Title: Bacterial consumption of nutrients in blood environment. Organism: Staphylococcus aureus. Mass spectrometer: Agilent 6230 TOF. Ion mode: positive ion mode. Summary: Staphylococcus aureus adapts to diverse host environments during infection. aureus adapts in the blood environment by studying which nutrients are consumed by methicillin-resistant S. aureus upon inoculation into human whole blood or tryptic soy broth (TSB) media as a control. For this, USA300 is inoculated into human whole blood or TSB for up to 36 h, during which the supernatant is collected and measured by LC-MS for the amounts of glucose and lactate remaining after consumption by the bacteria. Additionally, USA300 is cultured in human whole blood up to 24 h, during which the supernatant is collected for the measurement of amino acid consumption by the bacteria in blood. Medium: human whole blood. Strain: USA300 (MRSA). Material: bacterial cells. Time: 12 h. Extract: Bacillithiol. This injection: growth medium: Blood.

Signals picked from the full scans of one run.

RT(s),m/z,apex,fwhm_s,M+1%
1060,221.110,2.4e4,21,-
1061,76.038,2.0e4,18,-
1061,266.103,8.0e3,24,-
1062,115.081,1.2e4,24,-
1063,241.088,3.5e4,56,-
1063,305.114,1.1e4,17,-
1063,362.982,8.1e3,6,-
1064,182.097,1.9e4,22,-
1064,233.074,1.7e4,22,-
1064,281.120,9.5e3,5,-
1064,147.000,8.1e3,16,-
1065,150.124,1.0e4,206,-
1066,254.104,8.2e3,7,-
1067,316.977,9.0e3,32,-
1068,178.116,9.5e3,16,-
1068,204.125,8.8e3,89,-
1068,362.978,8.4e3,5,-
1069,199.091,1.1e4,13,-
1069,302.973,1.1e4,51,-
1069,172.089,9.6e3,31,-
1070,115.045,3.7e4,187,-
1070,215.112,2.4e4,52,-
1070,115.081,1.4e4,44,-
1071,223.098,2.0e4,11,-
1071,278.211,1.9e4,31,-
1071,293.114,1.9e4,27,-
1071,104.059,9.1e3,10,-
1072,277.102,1.1e4,65,-
1072,234.109,1.1e4,15,-
1074,322.188,1.6e4,28,-
1074,273.085,1.1e4,7,-
1074,178.121,9.4e3,10,-
1075,195.095,3.9e4,9,-
1075,235.099,1.5e4,8,-
1075,216.080,8.7e3,12,-
1075,254.108,7.8e3,9,-
1076,295.206,1.3e4,14,-
1076,279.099,1.2e4,37,-
1077,104.097,1.5e4,7,-
1077,188.128,8.2e3,18,-
1079,173.077,4.3e4,9,-
1079,200.007,2.0e4,12,-
1079,240.122,8.6e3,40,-
1079,266.108,7.9e3,13,-
1080,113.048,9.6e3,38,-
1081,195.099,3.8e4,8,-
1081,165.003,8.0e3,8,-
1082,234.111,1.1e4,15,-
1082,276.992,8.7e3,26,-
1083,248.083,1.4e4,26,-
1083,279.101,1.3e4,10,-
1083,212.102,1.0e4,42,-
1083,297.138,8.8e3,7,-
1083,352.052,8.6e3,7,-
1084,311.152,1.7e4,43,-
1084,294.016,8.8e3,7,-
1085,228.098,3.0e4,67,-
1085,277.107,1.1e4,12,-
1085,273.077,9.8e3,9,-
1086,205.057,1.3e4,9,-
1086,293.172,1.3e4,27,-
1086,216.084,9.4e3,15,-
1087,132.082,2.6e4,55,-
1087,175.040,9.1e3,8,-
1088,234.115,1.1e4,15,-
1089,195.096,3.8e4,7,-
1089,142.069,1.2e4,112,-
1090,178.116,9.0e3,11,-
1092,303.096,1.2e4,12,-
1092,297.142,9.9e3,10,-
1093,235.104,1.4e4,28,-
1093,291.100,1.0e4,77,-
1094,185.597,1.2e4,71,-
1094,313.158,1.0e4,34,-
1095,288.112,1.2e4,171,-
1096,199.083,1.1e4,28,-
1096,199.127,8.0e3,10,-
1097,200.049,1.3e4,7,-
1098,178.119,1.1e4,13,-
1099,294.014,9.9e3,97,-
1099,236.115,9.4e3,12,-
1100,195.099,3.6e4,18,-
1101,302.972,1.1e4,17,-
1102,293.117,1.9e4,20,-
1103,189.060,9.4e3,16,-
1103,272.966,8.6e3,9,-
1105,196.093,1.6e4,182,-
1105,200.051,1.4e4,12,-
1105,147.001,8.9e3,84,-
1106,297.141,9.5e3,7,-
1107,254.109,8.9e3,8,-
1107,327.120,8.7e3,7,-
1107,130.536,8.2e3,297,-
1108,171.089,1.9e4,37,-
1109,322.189,1.5e4,15,-
1109,293.172,1.3e4,20,-
1109,216.084,9.5e3,17,-
1109,319.137,8.4e3,83,-
1109,145.004,7.9e3,14,-
1110,132.074,2.7e4,17,-
